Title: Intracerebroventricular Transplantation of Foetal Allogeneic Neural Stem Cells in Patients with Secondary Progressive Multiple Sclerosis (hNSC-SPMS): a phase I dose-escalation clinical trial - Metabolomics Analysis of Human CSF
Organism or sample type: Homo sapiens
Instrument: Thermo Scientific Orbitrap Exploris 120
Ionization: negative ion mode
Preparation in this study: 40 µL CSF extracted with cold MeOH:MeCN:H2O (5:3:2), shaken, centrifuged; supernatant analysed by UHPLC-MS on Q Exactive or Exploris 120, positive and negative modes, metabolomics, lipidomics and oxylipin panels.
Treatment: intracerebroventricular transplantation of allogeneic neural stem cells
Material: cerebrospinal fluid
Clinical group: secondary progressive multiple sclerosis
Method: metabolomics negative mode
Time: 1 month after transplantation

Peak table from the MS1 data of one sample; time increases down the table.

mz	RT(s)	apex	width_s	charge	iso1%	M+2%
179.035	161	1.2e5	4	-	-	-
134.047	161	1.2e5	3	-	-	-
284.268	161	1.2e5	2	-	-	-
669.120	161	1.1e5	3	-	-	-
173.046	161	1.1e5	2	-	-	-
112.015	161	1.0e5	2	-	-	-
89.042	161	9.7e4	2	-	-	-
117.056	161	8.9e4	1	-	-	-
164.035	161	8.5e4	1	-	-	-
377.058	161	8.4e4	1	-	-	-
877.509	161	8.3e4	10	-	-	-
157.087	161	8.1e4	8	-	-	-
729.142	161	7.0e4	2	-	-	-
426.186	161	7.0e4	3	-	-	-
237.099	161	6.7e4	4	-	-	-
731.066	161	5.5e5	4	1	73	52
93.021	161	1.4e5	8	-	-	-
115.040	161	1.3e5	4	-	-	-
138.860	161	1.1e5	2	-	-	-
354.105	161	1.0e5	2	-	-	-
431.087	161	5.8e5	2	1	25	16
842.591	161	1.2e5	11	-	-	-
846.619	161	1.0e5	5	-	-	-
700.528	161	9.4e4	6	-	-	-
300.026	162	1.1e6	2	-	-	-
136.863	162	3.0e5	1	-	-	-
589.086	162	2.6e5	1	-	-	-
587.106	162	2.5e5	1	-	-	-
581.104	162	9.0e4	2	-	-	-
729.178	162	7.4e4	4	-	-	-
389.077	162	7.7e5	1	1	19	14
301.023	162	7.6e5	1	-	-	-
149.010	162	5.8e5	4	-	-	-
463.059	162	3.5e5	1	-	-	-
501.086	162	3.3e5	1	-	-	-
524.112	162	3.1e5	2	1	40	-
449.043	162	1.6e5	1	-	-	-
587.124	162	1.4e5	2	-	-	-
585.127	162	1.4e5	2	-	-	-
302.023	162	1.1e5	3	-	-	-
571.112	162	9.6e4	6	-	-	-
535.402	162	8.6e4	5	-	-	-
821.566	162	8.2e4	4	-	-	-
179.056	162	8.1e4	6	-	-	-
291.200	162	7.1e4	5	-	-	-
224.804	162	6.9e4	2	-	-	-
359.047	162	6.6e4	2	-	-	-
597.081	162	2.1e5	3	1	43	-
282.995	162	7.5e4	2	-	-	-
521.083	162	1.2e6	2	1	37	21
789.035	162	8.8e5	1	1	71	58
431.033	162	3.3e5	3	1	43	24
523.062	162	3.0e5	2	1	27	-
649.089	162	2.2e5	1	1	38	86
581.049	162	2.0e5	1	-	-	-
467.124	162	1.3e5	1	-	-	-
596.102	162	1.3e5	1	-	-	-
446.085	162	9.5e4	2	-	-	-
761.131	162	9.1e4	1	-	-	-
821.117	163	1.2e6	3	1	78	62
857.093	163	9.7e5	3	1	72	91
256.236	163	1.2e5	8	-	-	-
884.112	163	1.4e5	2	1	66	60
249.078	163	6.8e4	2	-	-	-
417.341	163	5.2e5	11	-	-	-
511.358	163	3.9e5	3	-	-	-
392.309	163	3.0e5	11	-	-	-
610.154	163	2.0e5	4	1	43	-
876.506	163	1.7e5	11	-	-	-
804.576	163	1.6e5	10	1	47	-
331.159	163	1.5e5	1	-	-	-
329.288	163	1.3e5	4	-	-	-
293.179	163	1.2e5	8	-	-	-
966.195	163	8.0e4	4	-	-	-
132.900	163	7.0e4	4	-	-	-
351.231	164	5.9e5	1	-	-	-
645.130	164	5.7e5	4	1	47	59
221.121	164	5.1e5	11	-	-	-
361.259	164	4.7e5	1	1	22	-
510.365	164	3.2e5	3	-	-	-
353.228	164	2.2e5	1	-	-	-
672.149	164	1.4e5	3	-	-	-
647.109	164	1.4e5	3	1	48	-
433.317	164	1.1e5	1	-	-	-
241.072	164	1.0e5	2	-	-	-
720.150	164	9.2e4	4	-	-	-
112.052	164	6.5e4	2	-	-	-
463.328	164	5.3e5	2	1	32	-
323.190	164	3.3e5	1	-	-	-
609.154	164	2.8e5	4	-	-	-
449.312	164	2.3e5	1	-	-	-
536.381	164	1.3e5	4	-	-	-
635.474	164	1.2e5	1	-	-	-
535.413	164	9.2e4	5	-	-	-
657.102	164	8.6e4	3	-	-	-
135.043	164	7.6e4	4	-	-	-
143.991	164	7.4e4	3	-	-	-
441.280	164	6.7e4	1	-	-	-
701.594	164	3.3e5	2	1	55	-
439.283	164	2.6e5	2	-	-	-
309.205	164	2.2e5	1	-	-	-
689.325	164	2.0e5	1	-	-	-
787.051	164	1.8e5	2	-	-	-
786.054	164	1.8e5	1	-	-	-
303.233	164	9.2e4	1	-	-	-
585.528	164	8.2e4	6	-	-	-
792.531	164	8.0e4	4	-	-	-
255.088	164	7.8e4	3	-	-	-
279.164	164	6.6e4	4	-	-	-
534.355	164	6.5e4	2	-	-	-
677.549	164	6.5e4	2	-	-	-
785.054	164	1.7e5	2	-	-	-
388.298	164	1.0e5	1	-	-	-
749.077	164	7.7e4	1	-	-	-
207.106	164	6.6e4	3	-	-	-
373.063	165	7.1e5	2	1	18	-
412.343	165	3.3e5	1	1	25	-
449.294	165	1.7e5	5	-	-	-
792.575	165	8.6e4	2	-	-	-
300.030	165	8.5e4	3	-	-	-
649.127	165	8.3e4	2	-	-	-
129.019	165	6.4e4	2	-	-	-
372.065	165	9.0e5	2	1	11	14
301.023	165	4.0e5	1	-	-	-
599.060	165	2.5e5	2	1	43	-
685.115	165	1.8e5	2	-	-	-
725.087	165	1.7e5	1	1	71	65
797.127	165	1.5e5	2	-	-	-
687.114	165	7.6e4	1	-	-	-
149.010	165	5.2e5	2	-	-	-
899.183	165	3.3e5	4	1	40	-
952.125	165	2.7e5	7	-	-	-
799.124	165	8.3e4	1	-	-	-
633.058	165	1.0e6	1	1	54	71
660.077	165	1.4e5	2	-	-	-
739.102	165	1.1e5	2	-	-	-
896.184	166	9.1e5	4	1	74	59
314.077	166	8.7e5	3	-	-	-
315.075	166	7.1e5	3	-	-	-
248.080	166	4.2e5	8	-	-	-
298.047	166	3.7e5	1	-	-	-
315.058	166	2.7e5	1	-	-	-
639.019	166	2.2e5	1	-	-	-
613.076	166	2.0e5	2	-	-	-
161.046	166	1.9e5	11	-	-	-
167.020	166	1.7e5	1	-	-	-
749.134	166	1.6e5	3	-	-	-
564.089	166	1.5e5	1	-	-	-
686.116	166	1.4e5	2	-	-	-
669.175	166	1.0e5	2	-	-	-
298.156	166	9.3e4	7	-	-	-
91.022	166	8.6e5	3	-	-	-
83.025	166	2.4e5	1	-	-	-
819.137	166	1.6e5	1	-	-	-
241.072	166	1.0e5	1	-	-	-
118.016	166	8.7e4	5	-	-	-
655.050	166	1.0e6	1	1	44	32
302.985	166	9.3e5	1	-	-	-
595.102	166	7.5e5	1	1	34	-
451.057	166	6.0e5	1	-	-	-
877.216	166	4.2e5	2	1	60	43
953.124	166	2.9e5	7	1	65	-
894.205	166	2.3e5	2	-	-	-
820.137	166	1.6e5	1	1	64	-
387.097	166	1.1e5	5	-	-	-
254.221	167	1.6e5	1	-	-	-
951.125	167	4.3e5	4	-	-	-
99.926	167	3.5e5	5	-	-	-
417.071	167	2.5e5	2	-	-	-
579.052	167	1.3e6	1	1	42	28
550.127	167	7.3e5	2	-	-	-
118.933	167	6.3e5	2	-	-	-
905.228	167	4.1e5	1	-	-	-
449.098	167	2.8e5	2	-	-	-
511.115	168	1.2e6	2	1	27	-
551.148	168	1.2e6	2	1	40	-
449.044	168	8.0e5	3	-	-	-
683.173	168	7.8e5	2	-	-	-
684.172	168	5.9e5	2	1	69	-
549.132	168	4.9e5	2	-	-	-
565.164	168	4.4e5	2	-	-	-
236.096	168	3.1e5	4	-	-	-
546.133	168	2.7e5	2	-	-	-
590.159	168	2.6e5	2	-	-	-
734.095	168	1.2e6	1	1	49	-
711.072	168	4.9e5	1	-	-	-
951.125	168	3.4e5	1	-	-	-
881.083	168	2.0e5	1	-	-	-
371.120	169	1.2e6	4	-	-	-
510.365	169	5.8e5	2	-	-	-
68.996	169	3.0e5	2	-	-	-
300.026	169	2.6e5	1	-	-	-
955.122	169	2.1e5	1	-	-	-
599.061	169	1.9e5	1	-	-	-
468.289	169	3.0e5	1	-	-	-
301.023	169	1.9e5	1	-	-	-
333.138	169	1.8e5	1	-	-	-
277.184	169	1.6e5	1	-	-	-
255.233	169	9.2e5	2	1	18	-
519.391	169	4.7e5	2	1	32	-
533.352	169	4.2e5	2	-	-	-
283.264	169	4.1e5	2	-	-	-
593.373	169	3.6e5	2	-	-	-
585.511	169	3.6e5	1	-	-	-
613.541	169	3.3e5	1	-	-	-
473.385	169	3.2e5	2	-	-	-
611.384	169	2.8e5	2	-	-	-
407.266	169	2.7e5	1	-	-	-
534.355	169	2.4e5	1	-	-	-
474.388	169	2.2e5	1	-	-	-
816.576	169	1.9e5	2	-	-	-
588.341	169	1.6e5	1	-	-	-
129.056	169	1.3e5	1	-	-	-
118.016	169	1.1e5	2	-	-	-
450.044	169	9.7e4	2	-	-	-
147.959	169	9.5e4	2	-	-	-
115.004	169	7.4e4	2	-	-	-
239.077	169	6.1e5	2	-	-	-
611.329	169	1.7e5	2	-	-	-
449.294	169	1.6e5	2	-	-	-
465.307	169	1.6e5	2	-	-	-
125.900	169	1.6e5	2	-	-	-
227.202	169	1.4e5	2	-	-	-
617.482	169	1.3e5	2	-	-	-
340.203	169	1.2e5	2	-	-	-
305.197	169	1.2e5	2	-	-	-
879.214	170	1.2e6	5	-	-	-
659.027	170	9.9e5	1	-	-	-
660.027	170	7.4e5	1	-	-	-
785.054	170	7.2e5	1	1	48	60
661.024	170	5.4e5	1	1	27	-
897.207	170	4.5e5	5	-	-	-
248.080	170	3.7e5	5	-	-	-
595.102	170	3.6e5	5	-	-	-
123.902	170	2.8e5	5	-	-	-
845.613	170	2.4e5	1	-	-	-
166.994	170	2.3e5	2	-	-	-
445.239	170	2.0e5	2	-	-	-
609.510	170	1.9e5	1	-	-	-
733.065	170	1.8e5	2	-	-	-
417.341	170	1.7e5	2	-	-	-
589.336	170	1.7e5	2	-	-	-
701.594	170	1.6e5	2	-	-	-
749.077	170	1.3e5	1	-	-	-
611.133	170	1.2e5	2	-	-	-
279.233	170	5.3e5	2	1	22	-
391.306	170	2.8e5	3	-	-	-
636.128	170	2.3e5	2	-	-	-
135.895	170	2.3e5	2	-	-	-
893.230	170	2.0e5	2	-	-	-
357.105	170	1.9e5	2	-	-	-
417.322	170	1.7e5	2	-	-	-
372.120	170	2.1e5	1	-	-	-
880.214	171	5.9e5	5	-	-	-
391.315	171	3.2e5	3	-	-	-
739.103	171	2.1e5	2	-	-	-
445.084	171	7.3e5	7	-	-	-
126.965	171	6.9e5	34	-	-	-
537.078	171	3.6e5	2	-	-	-
155.002	171	3.9e5	5	-	-	-
241.039	171	1.3e6	2	-	-	-
317.072	171	1.2e6	2	-	-	-
285.065	171	1.0e6	1	-	-	-
118.933	171	9.3e5	8	-	-	-
299.099	171	7.1e5	1	-	-	-
227.022	171	5.2e5	2	-	-	-
93.001	171	4.7e5	1	-	-	-
74.990	171	4.2e5	2	-	-	-
150.009	171	3.3e5	1	-	-	-
316.057	171	2.9e5	1	-	-	-
584.079	171	2.6e5	2	-	-	-
92.022	172	1.2e6	2	-	-	-
857.093	172	5.9e5	2	-	-	-
359.084	172	4.6e5	2	-	-	-
873.184	172	4.3e5	4	-	-	-
431.033	172	3.5e5	3	-	-	-
277.051	172	2.8e5	2	-	-	-
858.093	172	5.5e5	3	-	-	-
821.116	172	4.9e5	2	-	-	-
275.054	172	4.4e5	3	-	-	-
930.134	172	3.3e5	2	-	-	-
114.949	172	2.6e5	4	-	-	-
723.108	172	2.5e5	2	-	-	-
161.046	172	2.2e5	15	-	-	-
100.934	172	2.2e5	2	-	-	-
703.341	172	1.2e6	1	1	55	-
671.154	172	8.4e5	1	-	-	-
465.110	172	7.5e5	2	-	-	-
859.091	172	7.3e5	2	1	54	52
611.133	172	6.6e5	1	1	39	-
891.231	172	3.0e5	5	-	-	-
87.009	172	2.7e5	4	-	-	-
125.900	172	2.3e5	3	-	-	-
160.937	172	2.2e5	5	-	-	-
136.863	172	4.7e5	4	-	-	-
597.081	172	4.4e5	3	-	-	-
550.128	172	3.6e5	1	-	-	-
136.892	173	8.8e5	1	-	-	-
931.131	173	3.2e5	2	1	77	-
896.207	173	1.1e6	5	-	-	-
872.185	173	8.7e5	1	-	-	-
376.297	173	8.2e5	1	-	-	-
731.066	173	7.8e5	2	1	62	90
443.242	173	7.7e5	1	-	-	-
803.106	173	7.0e5	11	1	74	64
300.026	173	5.6e5	3	-	-	-
453.271	173	5.0e5	3	-	-	-
587.339	173	4.7e5	1	-	-	-
613.076	173	4.4e5	4	-	-	-
929.132	173	3.5e5	1	-	-	-
301.023	173	3.1e5	3	-	-	-
881.214	173	3.0e5	5	-	-	-
823.115	173	3.0e5	4	-	-	-
88.004	173	2.3e5	10	-	-	-
830.591	173	1.9e5	4	-	-	-
519.391	173	7.6e5	4	-	-	-
593.373	173	3.5e5	3	-	-	-
611.384	173	3.0e5	3	-	-	-
465.307	173	2.5e5	5	-	-	-
121.029	173	1.0e5	4	-	-	-
533.352	174	7.7e5	4	1	29	-
283.264	174	7.3e5	3	-	-	-
253.217	174	4.8e5	2	-	-	-
583.494	174	3.1e5	2	-	-	-
614.545	174	2.7e5	2	-	-	-
778.575	174	1.5e5	2	-	-	-
297.244	174	1.0e5	2	-	-	-
701.521	174	6.7e5	2	1	49	-
427.200	174	4.8e5	2	-	-	-
785.670	174	1.5e5	3	-	-	-
641.572	174	1.1e5	1	-	-	-
794.570	174	1.1e5	1	-	-	-
473.385	174	8.8e5	2	1	29	-
627.520	174	6.3e5	1	1	58	-
407.266	174	4.3e5	3	-	-	-
701.502	174	4.0e5	1	-	-	-
845.616	174	3.8e5	2	1	66	-
803.662	174	3.7e5	2	1	54	-
617.482	174	3.0e5	2	1	51	-
700.529	174	2.5e5	2	-	-	-
584.498	174	8.9e4	2	-	-	-
613.542	175	5.1e5	2	-	-	-
585.510	175	4.8e5	2	1	31	-
449.258	175	4.7e5	2	-	-	-
537.078	175	4.4e5	1	1	34	-
701.594	175	3.0e5	3	-	-	-
611.329	175	2.3e5	2	-	-	-
326.188	175	2.1e5	4	-	-	-
752.560	175	2.0e5	2	1	60	-
284.268	175	1.8e5	2	-	-	-
149.061	175	1.8e5	3	-	-	-
163.040	175	1.6e5	3	-	-	-
818.158	175	1.5e5	2	-	-	-
594.375	175	1.4e5	2	-	-	-
171.103	175	1.3e5	4	-	-	-
557.478	175	1.3e5	2	-	-	-
240.081	175	9.7e4	4	-	-	-
446.085	175	8.9e4	3	-	-	-
534.409	175	9.3e5	6	-	-	-
609.510	175	6.4e5	1	1	32	-
129.056	175	1.5e5	4	-	-	-
281.249	175	1.4e5	4	-	-	-
134.047	175	1.4e5	2	-	-	-
597.510	175	1.4e5	2	-	-	-
726.545	175	1.3e5	2	-	-	-
240.077	175	8.5e4	4	-	-	-
357.104	175	8.1e4	4	-	-	-
469.283	175	6.7e4	2	-	-	-
136.863	175	2.7e5	1	-	-	-
101.024	175	2.2e5	4	-	-	-
614.076	175	1.7e5	2	-	-	-
172.958	175	1.6e5	1	-	-	-
614.358	175	1.2e5	1	-	-	-
612.386	175	1.1e5	1	-	-	-
882.083	175	9.7e4	2	-	-	-
291.200	175	9.2e4	4	-	-	-
371.066	175	1.2e6	1	1	24	18
132.868	175	9.1e5	2	-	-	-
239.077	175	7.3e5	8	-	-	-
339.200	175	6.7e5	14	-	-	-
443.242	175	5.3e5	3	1	24	42
524.112	175	5.1e5	3	-	-	-
587.339	175	4.5e5	2	-	-	-
575.106	175	3.2e5	2	1	24	-
501.086	175	3.0e5	3	1	31	-
520.394	175	2.6e5	6	-	-	-
536.381	175	2.5e5	3	1	31	-
166.994	175	2.1e5	23	-	-	-
677.549	175	1.8e5	2	1	45	-
794.548	175	1.8e5	1	-	-	-
277.051	175	1.6e5	4	-	-	-
663.105	175	1.6e5	2	-	-	-
902.522	175	1.6e5	3	1	50	-
74.991	175	1.5e5	2	-	-	-
803.086	175	1.4e5	2	-	-	-
569.329	175	1.2e5	1	-	-	-
579.070	175	1.1e5	2	-	-	-
418.326	175	1.1e5	5	-	-	-
387.097	175	1.0e5	3	-	-	-
225.032	175	8.0e4	3	-	-	-
